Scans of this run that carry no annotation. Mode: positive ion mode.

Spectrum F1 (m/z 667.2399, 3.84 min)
      peak_mz    height (%)
===========================
      111.076            75
      191.056            80
      197.103            73
      373.181            76
      401.188            82
      627.688            80
      638.362            73
      644.552           100
      644.866            73
      664.531            89

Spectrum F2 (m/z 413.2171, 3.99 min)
      peak_mz    height (%)
===========================
      103.055            18
      119.088            22
      162.069            19
      260.151            18
      346.169            19
      353.267            16
      405.184            16
      411.163            17
      411.272            26
      413.216           100

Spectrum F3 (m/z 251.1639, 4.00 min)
      peak_mz    height (%)
===========================
      147.949            10
      179.107            13
      191.110            15
      198.012            12
      205.047            10
      222.111            13
      227.091            11
      233.150            10
      249.139            10
      251.160           100

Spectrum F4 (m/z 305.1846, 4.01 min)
      peak_mz    height (%)
===========================
      108.947            30
      131.002            41
      137.057            27
      145.059            29
      165.090            36
      185.152            35
      197.056            28
      201.037            45
      245.149           100
      265.102            27

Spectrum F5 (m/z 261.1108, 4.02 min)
      peak_mz    height (%)
===========================
      181.051            23
      201.181            17
      210.087            30
      212.111            26
      213.115            26
      217.164            21
      221.112            26
      227.163            21
      252.182            22
      261.113           100

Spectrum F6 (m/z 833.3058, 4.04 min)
      peak_mz    height (%)
===========================
      166.061            49
      173.060            56
      427.256            64
      428.266            61
      561.817            53
      693.635            58
      753.542            62
      812.439            49
      831.284            80
      833.307           100

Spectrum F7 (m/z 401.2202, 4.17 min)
      peak_mz    height (%)
===========================
      154.097            66
      155.107            65
      162.071            69
      189.111            75
      200.090            99
      245.161           100
      283.206            70
      365.197            69
      381.201            70
      384.847            68

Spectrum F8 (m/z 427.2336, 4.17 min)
      peak_mz    height (%)
===========================
      147.021            62
      177.054            61
      223.146            66
      267.104            71
      376.213            83
      382.193            62
      387.158            82
      413.226           100
      425.226            79
      425.256            74

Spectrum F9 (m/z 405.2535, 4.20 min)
      peak_mz    height (%)
===========================
      154.092            45
      217.144            50
      227.118            37
      245.137           100
      280.137            37
      369.218           100
      370.227            41
      387.232            64
      388.244            91
      403.227            37

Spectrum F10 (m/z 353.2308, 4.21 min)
      peak_mz    height (%)
===========================
      108.041             8
      179.083             7
      215.107             6
      224.081             7
      246.960             6
      293.176            10
      296.713             6
      351.182             9
      351.212            28
      353.231           100

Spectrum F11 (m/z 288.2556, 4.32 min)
      peak_mz    height (%)
===========================
      133.066            63
      135.085            63
      151.056            53
      228.981            59
      230.097            59
      231.094            59
      249.050            54
      249.150            53
      252.231           100
      254.246            72

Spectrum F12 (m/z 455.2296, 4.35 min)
      peak_mz    height (%)
===========================
      133.088             7
      152.985             7
      199.123             7
      209.088             8
      239.124            59
      240.126            16
      267.121             7
      287.881             8
      437.247             7
      455.225           100

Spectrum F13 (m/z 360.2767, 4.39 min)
      peak_mz    height (%)
===========================
      111.003             8
      144.099             7
      198.062             7
      268.097             8
      279.105             8
      294.909             7
      301.208             9
      313.139             7
      341.203             8
      360.273           100

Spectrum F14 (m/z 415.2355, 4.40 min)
      peak_mz    height (%)
===========================
      157.091            10
      199.103            13
      261.070            12
      275.133            10
      294.090            12
      312.298            11
      324.069            11
      397.220            18
      398.247            11
      415.232           100

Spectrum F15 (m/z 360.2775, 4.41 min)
      peak_mz    height (%)
===========================
      134.999            18
      166.017            16
      197.070            16
      209.220            16
      237.099            19
      295.183            15
      301.193            15
      331.078            23
      341.126            18
      360.274           100

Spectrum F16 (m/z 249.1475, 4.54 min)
      peak_mz    height (%)
===========================
      130.121            84
      136.086            66
      169.021            74
      202.856            84
      228.097            80
      229.103            67
      232.080           100
      243.078            69
      247.129            92
      247.169            74

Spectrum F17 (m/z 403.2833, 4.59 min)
      peak_mz    height (%)
===========================
      110.093            12
      187.127            11
      226.216           100
      227.217            13
      270.242            26
      271.244            18
      367.166            12
      374.201            11
      401.200            15
      403.285            18

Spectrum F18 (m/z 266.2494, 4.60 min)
      peak_mz    height (%)
===========================
      119.096            89
      136.075            82
      175.069            73
      181.070            96
      187.988            95
      192.993            77
      207.135           100
      210.125            71
      234.215            91
      251.159            80

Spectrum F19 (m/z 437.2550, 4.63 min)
      peak_mz    height (%)
===========================
      129.097            35
      210.145            35
      236.070            43
      281.030            35
      333.197            37
      361.215            40
      380.203            35
      416.681            40
      435.210            40
      435.271           100

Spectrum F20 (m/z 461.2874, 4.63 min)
      peak_mz    height (%)
===========================
      121.967            51
      154.048            53
      226.215            79
      298.158            49
      302.113            63
      319.186            50
      416.170            49
      442.136            53
      459.234           100
      459.278            62

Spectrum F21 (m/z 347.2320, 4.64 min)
      peak_mz    height (%)
===========================
      121.932            37
      151.860            41
      225.188            36
      226.215            95
      227.219            43
      232.139            31
      287.192            57
      331.187            30
      345.219            44
      345.274           100

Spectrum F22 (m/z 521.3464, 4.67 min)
      peak_mz    height (%)
===========================
      240.236            25
      257.050            31
      288.996            27
      328.786            27
      336.697            25
      429.180            41
      434.188            27
      459.259            25
      519.318           100
      521.341            69

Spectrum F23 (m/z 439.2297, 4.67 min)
      peak_mz    height (%)
===========================
      192.117            23
      225.062            22
      291.016            27
      319.218            23
      320.136            23
      351.220            25
      363.203            24
      437.241            66
      437.287            26
      439.231           100

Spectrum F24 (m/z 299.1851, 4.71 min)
      peak_mz    height (%)
===========================
      125.137            22
      161.009            19
      216.049            19
      225.131            19
      239.123            20
      240.231            35
      241.032            19
      246.126            23
      251.134            23
      299.182           100

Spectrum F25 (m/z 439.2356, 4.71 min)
      peak_mz    height (%)
===========================
      257.210            43
      268.867            47
      302.677            44
      342.120            41
      368.121            42
      379.130            42
      381.066            46
      406.203            45
      424.182            45
      437.278           100

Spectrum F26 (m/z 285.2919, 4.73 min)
      peak_mz    height (%)
===========================
      112.978            26
      128.111            32
      221.156            33
      221.882            29
      224.063            35
      240.118            27
      240.232           100
      241.249            31
      270.282            29
      283.150            31

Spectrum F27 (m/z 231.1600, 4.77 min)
      peak_mz    height (%)
===========================
       91.052            51
      121.116            49
      128.953            45
      139.119            43
      194.128            45
      213.148           100
      227.055            44
      227.085            55
      229.119            49
      229.153            66

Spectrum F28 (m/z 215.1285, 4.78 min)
      peak_mz    height (%)
===========================
      105.050            56
      110.078            61
      121.026            66
      124.049            90
      147.120            86
      153.086            80
      172.098            71
      174.984           100
      184.988            54
      199.131            56

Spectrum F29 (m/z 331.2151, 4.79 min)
      peak_mz    height (%)
===========================
      139.039            34
      156.082            36
      171.098            58
      185.115            31
      221.192            42
      226.222            37
      279.248            32
      281.163            34
      313.196           100
      313.225            30

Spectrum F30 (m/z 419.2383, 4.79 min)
      peak_mz    height (%)
===========================
      146.067            21
      171.094            20
      227.122            24
      231.070            22
      250.985            22
      283.159            23
      307.156            21
      384.250            21
      399.234            29
      419.234           100

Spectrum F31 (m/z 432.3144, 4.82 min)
      peak_mz    height (%)
===========================
      183.917            54
      227.125           100
      245.134            65
      256.103            48
      260.308            55
      323.135            44
      359.224            43
      360.104            45
      413.256            75
      430.348            63

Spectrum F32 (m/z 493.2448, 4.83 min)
      peak_mz    height (%)
===========================
      147.118            35
      149.099            44
      184.074            39
      293.179            40
      329.029            34
      385.965            36
      423.457            43
      435.250            35
      490.246            35
      493.243           100

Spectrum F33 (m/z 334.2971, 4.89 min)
      peak_mz    height (%)
===========================
      133.105           100
      145.102            58
      165.907            41
      191.131            54
      198.222            45
      205.090            54
      223.089            40
      257.069            41
      288.141            49
      316.278            68

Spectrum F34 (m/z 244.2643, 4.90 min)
      peak_mz    height (%)
===========================
      135.083            17
      159.065            17
      182.874            17
      184.941            17
      222.086            15
      226.225            18
      227.931            19
      229.120            21
      239.126            18
      244.261           100

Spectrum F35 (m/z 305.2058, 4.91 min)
      peak_mz    height (%)
===========================
      161.059            19
      175.147            15
      198.007            13
      206.094            13
      233.034            15
      234.139            19
      296.141            22
      298.148            19
      303.189            14
      305.208           100

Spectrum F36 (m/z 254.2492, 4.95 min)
      peak_mz    height (%)
===========================
      125.985            23
      133.099            22
      159.013            24
      174.997            24
      193.122            22
      207.175            23
      217.073            31
      219.169            24
      224.239            26
      254.248           100

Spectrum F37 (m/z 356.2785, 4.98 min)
      peak_mz    height (%)
===========================
      181.081            33
      183.076            36
      183.109            29
      232.127            37
      254.253           100
      285.290            40
      294.148            35
      313.178            45
      319.158            37
      356.277            76

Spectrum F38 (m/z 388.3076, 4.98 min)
      peak_mz    height (%)
===========================
      109.097            33
      141.095            33
      191.070            41
      217.056            44
      230.142            45
      275.133            39
      348.228            34
      356.247            33
      386.266            34
      388.308           100

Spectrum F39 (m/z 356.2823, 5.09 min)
      peak_mz    height (%)
===========================
      105.071            39
      133.993            53
      213.183            36
      230.813            50
      277.219            36
      282.162            49
      297.209           100
      298.203            49
      299.179            39
      331.940            36

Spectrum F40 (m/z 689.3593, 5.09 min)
      peak_mz    height (%)
===========================
       97.065            91
      275.129            89
      321.209            95
      325.119           100
      338.184            98
      373.169            98
      458.257            93
      527.392           100
      633.330            98
      654.707           100

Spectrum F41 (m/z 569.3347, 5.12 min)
      peak_mz    height (%)
===========================
      135.013            69
      145.114            72
      320.700            81
      366.229            71
      415.204            72
      507.247            69
      526.493            67
      551.315            75
      566.379           100
      567.346            76

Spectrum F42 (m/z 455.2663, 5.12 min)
      peak_mz    height (%)
===========================
      167.140            23
      225.149            24
      261.192            24
      308.878            21
      355.057            21
      433.703            26
      438.274            21
      452.094            21
      453.333            20
      455.261           100

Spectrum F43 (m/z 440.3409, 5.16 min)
      peak_mz    height (%)
===========================
      109.101            90
      153.017            77
      173.130            97
      224.027            76
      295.123           100
      315.828            90
      355.218            79
      381.318            79
      422.249            79
      438.290            76

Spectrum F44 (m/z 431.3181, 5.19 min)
      peak_mz    height (%)
===========================
      133.062            47
      147.019            46
      217.135            46
      245.136            52
      254.246           100
      298.272            47
      299.280            49
      303.193            51
      337.197            49
      367.132            49

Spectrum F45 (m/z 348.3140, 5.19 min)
      peak_mz    height (%)
===========================
      107.084            80
      120.978            86
      137.086            83
      160.131            79
      183.030            68
      186.102            68
      193.992            68
      257.251            83
      330.298           100
      331.307            95

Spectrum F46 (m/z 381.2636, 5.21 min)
      peak_mz    height (%)
===========================
      183.031            19
      223.171            21
      257.088            19
      263.090            39
      289.995            22
      327.666            26
      367.227            18
      373.686            22
      379.225            20
      381.259           100

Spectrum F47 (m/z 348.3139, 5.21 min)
      peak_mz    height (%)
===========================
      109.101            37
      116.973            34
      246.160            35
      256.138            54
      280.027            42
      286.208            36
      289.000            36
      331.308            66
      332.181            39
      348.311           100

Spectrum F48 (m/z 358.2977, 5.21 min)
      peak_mz    height (%)
===========================
      121.098            47
      135.007            48
      268.907            39
      271.137            40
      275.889            41
      316.144            48
      321.224            46
      335.708            55
      339.203            40
      358.295           100

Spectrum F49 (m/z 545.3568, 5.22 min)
      peak_mz    height (%)
===========================
      117.055            84
      233.111            93
      298.165            84
      317.156            87
      367.224            82
      371.254           100
      382.703            96
      389.193            95
      411.260            84
      429.257            93

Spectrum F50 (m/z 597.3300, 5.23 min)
      peak_mz    height (%)
===========================
      135.080            48
      181.089            42
      231.101            36
      267.049            33
      286.299            36
      308.270            39
      460.732            36
      478.287            36
      594.335            58
      595.343           100

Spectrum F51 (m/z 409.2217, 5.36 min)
      peak_mz    height (%)
===========================
      168.873            20
      210.099            15
      247.013            15
      286.905            18
      343.748            16
      345.255            19
      376.182            20
      406.371            21
      407.242            40
      409.216           100

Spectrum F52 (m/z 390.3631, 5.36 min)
      peak_mz    height (%)
===========================
      125.090            60
      149.113            58
      164.204            63
      239.203            59
      268.896            67
      284.292           100
      302.016            65
      308.270            72
      363.127            70
      370.231            58

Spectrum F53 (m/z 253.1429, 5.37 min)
      peak_mz    height (%)
===========================
      153.125            10
      184.922            10
      187.053             9
      194.001            16
      195.102             9
      208.133            11
      213.022            10
      215.092             9
      251.128            15
      253.140           100

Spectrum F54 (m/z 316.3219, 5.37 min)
      peak_mz    height (%)
===========================
      209.102            21
      216.180            24
      243.208            24
      254.148            21
      268.267            23
      271.123            26
      280.126            20
      287.188            26
      300.292            50
      316.320           100

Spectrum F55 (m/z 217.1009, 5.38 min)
      peak_mz    height (%)
===========================
       95.085            18
      131.001            12
      131.839            13
      158.155            12
      158.957            15
      177.002            12
      201.172             9
      215.098            13
      215.177            10
      217.103           100

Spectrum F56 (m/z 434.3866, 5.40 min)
      peak_mz    height (%)
===========================
      109.097            35
      147.113            25
      158.075            22
      195.094            23
      237.151            23
      265.147            20
      275.146            22
      316.168            27
      375.218            23
      434.381           100

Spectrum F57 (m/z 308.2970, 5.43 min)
      peak_mz    height (%)
===========================
      141.088           100
      145.056            81
      147.122           100
      167.106            77
      265.144            75
      265.183            75
      265.215            92
      271.097            75
      289.182            74
      306.149            96

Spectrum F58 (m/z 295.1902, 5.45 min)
      peak_mz    height (%)
===========================
       77.002            34
      142.124            27
      160.133            93
      161.135            39
      233.187            24
      234.142            29
      234.995            26
      253.178            25
      277.207            25
      293.243           100

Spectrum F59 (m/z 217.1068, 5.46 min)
      peak_mz    height (%)
===========================
      116.954            90
      149.853           100
      151.015            73
      165.134            90
      170.124            70
      171.097            77
      174.033            57
      174.990            80
      207.061            70
      215.260            77

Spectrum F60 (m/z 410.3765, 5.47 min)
      peak_mz    height (%)
===========================
      107.081            62
      135.113            60
      158.073            57
      246.153            75
      277.170            57
      293.217            66
      367.372            59
      375.249            55
      393.338            93
      395.235           100

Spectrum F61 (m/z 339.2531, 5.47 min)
      peak_mz    height (%)
===========================
      125.008            82
      153.027            90
      163.069           100
      244.100            90
      250.147            82
      277.206            82
      282.259            82
      283.106            90
      292.165           100
      337.107            82

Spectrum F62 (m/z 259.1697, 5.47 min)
      peak_mz    height (%)
===========================
      103.075            43
      110.026            50
      160.106            41
      189.010            32
      196.060            38
      215.090            40
      221.118            39
      257.104            37
      257.238            37
      259.166           100

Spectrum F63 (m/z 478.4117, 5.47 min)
      peak_mz    height (%)
===========================
      129.050            49
      161.057            61
      164.921            49
      291.189            44
      366.289            50
      398.172            48
      419.265            45
      473.658            45
      473.957            50
      478.410           100

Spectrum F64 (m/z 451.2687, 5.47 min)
      peak_mz    height (%)
===========================
      109.026           100
      123.115            78
      297.152            83
      366.286            78
      387.939            92
      408.134            82
      425.790            85
      433.264            82
      449.211            78
      449.287            78

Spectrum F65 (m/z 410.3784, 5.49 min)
      peak_mz    height (%)
===========================
      131.072            67
      153.086            81
      193.181            72
      291.230            69
      338.357           100
      361.994            73
      395.247            80
      408.202            70
      408.246            70
      408.312            78

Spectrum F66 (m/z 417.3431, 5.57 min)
      peak_mz    height (%)
===========================
      118.075            82
      124.910            98
      145.061            81
      293.302            77
      295.196            82
      309.169           100
      360.130            77
      385.726            88
      401.255            88
      415.378            86

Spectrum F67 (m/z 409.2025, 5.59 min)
      peak_mz    height (%)
===========================
      109.009            87
      206.180            73
      209.174            85
      223.135           100
      248.127            80
      327.006            70
      348.261            90
      363.249            83
      389.244            80
      398.184            72

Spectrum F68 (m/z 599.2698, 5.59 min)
      peak_mz    height (%)
===========================
      155.013            23
      246.138            23
      267.163            23
      337.275            49
      367.212            24
      456.249            31
      523.374            24
      557.641            28
      597.315            30
      599.262           100

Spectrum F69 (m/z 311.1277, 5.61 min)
      peak_mz    height (%)
===========================
      113.093            62
      138.095            85
      158.970            84
      161.092            60
      205.192            59
      207.141            85
      212.039           100
      215.075            68
      291.199            62
      309.198            66

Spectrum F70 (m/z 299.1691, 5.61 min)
      peak_mz    height (%)
===========================
      109.103            80
      181.118            62
      211.202            54
      239.237            58
      257.239            54
      281.052            57
      282.052            54
      282.278           100
      283.278            54
      297.248            70

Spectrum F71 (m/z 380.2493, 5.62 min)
      peak_mz    height (%)
===========================
      133.096            96
      189.166            88
      274.776            88
      280.267            86
      285.946            88
      298.162           100
      311.117            86
      312.129            80
      368.651            88
      378.312            84

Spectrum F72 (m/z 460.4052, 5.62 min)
      peak_mz    height (%)
===========================
      213.116            35
      214.134            40
      279.185            38
      329.072            40
      337.115            49
      378.143           100
      391.135            35
      414.181            37
      440.184            37
      460.400            70

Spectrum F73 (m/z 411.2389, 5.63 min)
      peak_mz    height (%)
===========================
      144.999            11
      157.046            11
      207.024            12
      255.120            12
      299.001            13
      353.158            12
      388.271            15
      409.160            11
      409.256            11
      411.234           100

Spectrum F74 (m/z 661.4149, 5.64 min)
      peak_mz    height (%)
===========================
      262.841            53
      277.157            63
      343.127            81
      475.242            55
      511.806            46
      586.205            53
      623.596            48
      657.623            44
      659.352           100
      659.399            67

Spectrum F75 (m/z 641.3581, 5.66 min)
      peak_mz    height (%)
===========================
      107.088            60
      177.041            57
      227.129           100
      376.908            61
      387.322            74
      454.254            53
      511.346            56
      531.367            62
      595.385            61
      623.349            57

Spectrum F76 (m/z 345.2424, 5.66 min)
      peak_mz    height (%)
===========================
      255.224            85
      277.147            33
      281.157            31
      282.282            33
      283.316            32
      333.374            31
      343.133            60
      343.246           100
      343.331            92
      345.245            84

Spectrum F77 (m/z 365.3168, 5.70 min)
      peak_mz    height (%)
===========================
       88.052            20
      195.005            22
      202.017            24
      213.156            23
      227.127            21
      267.186            23
      305.209            21
      363.116            23
      363.449            24
      365.315           100

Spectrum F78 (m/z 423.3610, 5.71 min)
      peak_mz    height (%)
===========================
      157.101            22
      199.176            23
      314.150            19
      320.293           100
      336.145            22
      341.108            24
      389.318            18
      421.221            20
      421.260            18
      423.357            48

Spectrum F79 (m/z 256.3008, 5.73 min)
      peak_mz    height (%)
===========================
       81.981             6
      109.101             6
      118.892             5
      169.994             7
      170.127             6
      220.748             5
      221.191             9
      245.270             7
      251.985             6
      256.299           100

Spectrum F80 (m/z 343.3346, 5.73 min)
      peak_mz    height (%)
===========================
       87.893            12
      155.094            12
      255.231            92
      256.232            19
      266.994            14
      282.276            83
      283.281            35
      310.885            12
      326.308            35
      343.332           100

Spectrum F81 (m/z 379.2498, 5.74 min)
      peak_mz    height (%)
===========================
      123.020            58
      133.068            54
      137.128            55
      147.103            51
      268.162            53
      321.142            53
      336.152            53
      360.224            40
      377.201           100
      377.228            42

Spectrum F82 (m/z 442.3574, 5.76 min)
      peak_mz    height (%)
===========================
      206.022            28
      257.174            25
      282.282            41
      303.918            25
      343.995            21
      351.208            24
      360.065            22
      396.189            26
      439.774            21
      442.351           100

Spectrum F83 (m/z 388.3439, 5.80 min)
      peak_mz    height (%)
===========================
       97.067             8
      229.069             9
      250.197             9
      269.246            50
      278.082            10
      293.026             9
      295.114            10
      356.201             8
      386.326            36
      388.339           100

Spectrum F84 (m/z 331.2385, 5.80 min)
      peak_mz    height (%)
===========================
      190.900            20
      193.128            22
      194.197            18
      209.114            18
      210.927            20
      216.054            19
      266.168            23
      271.201           100
      274.008            21
      296.230            20

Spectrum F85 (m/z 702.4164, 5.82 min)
      peak_mz    height (%)
===========================
       99.044            72
      227.200            96
      351.022            88
      462.789            96
      548.095            71
      601.369           100
      643.330            79
      672.300            85
      699.360            71
      700.413            90

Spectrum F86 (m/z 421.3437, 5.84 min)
      peak_mz    height (%)
===========================
      112.989           100
      119.085            87
      123.038           100
      135.002            90
      286.053            85
      307.187            88
      336.163           100
      340.182            85
      354.674            92
      403.059            85

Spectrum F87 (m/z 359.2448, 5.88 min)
      peak_mz    height (%)
===========================
      121.103            52
      171.133            90
      219.145            66
      232.136            50
      311.289            70
      317.117            52
      342.244            61
      357.222            54
      357.244            53
      357.350           100

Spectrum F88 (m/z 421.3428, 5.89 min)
      peak_mz    height (%)
===========================
      121.061             9
      147.980            10
      195.138            10
      202.043            12
      211.135            14
      365.684            13
      392.135            10
      418.715            10
      419.275            20
      421.338           100

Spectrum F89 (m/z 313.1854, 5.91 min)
      peak_mz    height (%)
===========================
      117.020            17
      133.096            16
      179.185            17
      217.187            16
      237.221            19
      244.881            20
      259.215            20
      296.292            17
      311.159            23
      313.183           100

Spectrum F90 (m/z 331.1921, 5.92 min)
      peak_mz    height (%)
===========================
      100.986            11
      265.166            20
      286.181            12
      288.248            12
      289.160            11
      290.150            11
      313.180            41
      314.189            24
      329.204            13
      331.187           100

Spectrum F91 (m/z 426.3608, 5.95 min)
      peak_mz    height (%)
===========================
       95.085            60
      135.117            66
      180.958            57
      225.158            61
      251.058            66
      253.200            55
      307.257           100
      308.305            56
      370.200            56
      407.237            62

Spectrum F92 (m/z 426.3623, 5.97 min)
      peak_mz    height (%)
===========================
      107.088            54
      115.038            47
      210.916            52
      242.074            58
      307.267            82
      308.293           100
      351.213            46
      369.137            47
      383.155            49
      424.350            88

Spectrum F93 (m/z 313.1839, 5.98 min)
      peak_mz    height (%)
===========================
       91.054           100
      103.083            48
      105.067            51
      106.083            47
      125.057            60
      280.308            66
      283.977            60
      293.987            49
      298.272            51
      311.205            50

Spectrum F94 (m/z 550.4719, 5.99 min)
      peak_mz    height (%)
===========================
      147.130            15
      221.047            16
      229.026            13
      286.144            14
      295.224            15
      359.228            16
      422.933            14
      452.194            14
      547.354            44
      550.466           100

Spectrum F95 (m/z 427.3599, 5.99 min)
      peak_mz    height (%)
===========================
      269.213            32
      307.262            89
      308.289            53
      349.134            37
      367.155            32
      380.142            32
      409.345            30
      425.288            30
      425.349            80
      427.355           100

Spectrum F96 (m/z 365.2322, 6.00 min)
      peak_mz    height (%)
===========================
      165.159            52
      195.091            46
      222.787            59
      255.104            51
      321.145            47
      322.691            49
      327.201            46
      331.231           100
      343.144            46
      363.300            43

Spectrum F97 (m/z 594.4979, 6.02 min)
      peak_mz    height (%)
===========================
      107.088            17
      161.080            18
      313.322            27
      365.128            22
      448.309            17
      473.021            25
      570.787            17
      575.341            17
      591.100            21
      594.491           100

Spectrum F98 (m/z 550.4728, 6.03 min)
      peak_mz    height (%)
===========================
      132.102            65
      191.150            61
      215.139            53
      356.352            98
      361.218            59
      400.375            88
      461.142            73
      469.289            60
      535.140            74
      547.354           100

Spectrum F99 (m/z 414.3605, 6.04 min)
      peak_mz    height (%)
===========================
       89.982            68
      111.082            55
      119.087            65
      177.096            65
      237.221            55
      290.195            57
      295.261           100
      309.312            61
      385.304            56
      412.354            56

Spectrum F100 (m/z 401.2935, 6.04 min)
      peak_mz    height (%)
===========================
      145.102            71
      175.160            79
      201.780            68
      216.136            72
      259.166            90
      263.904            77
      289.155            75
      296.294            79
      297.297            94
      399.347           100

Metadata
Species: Homo sapiens
Mass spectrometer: maXis
Extract: ethanol-water (1:1)
Clinical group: healthy
Material: skin swab
Method: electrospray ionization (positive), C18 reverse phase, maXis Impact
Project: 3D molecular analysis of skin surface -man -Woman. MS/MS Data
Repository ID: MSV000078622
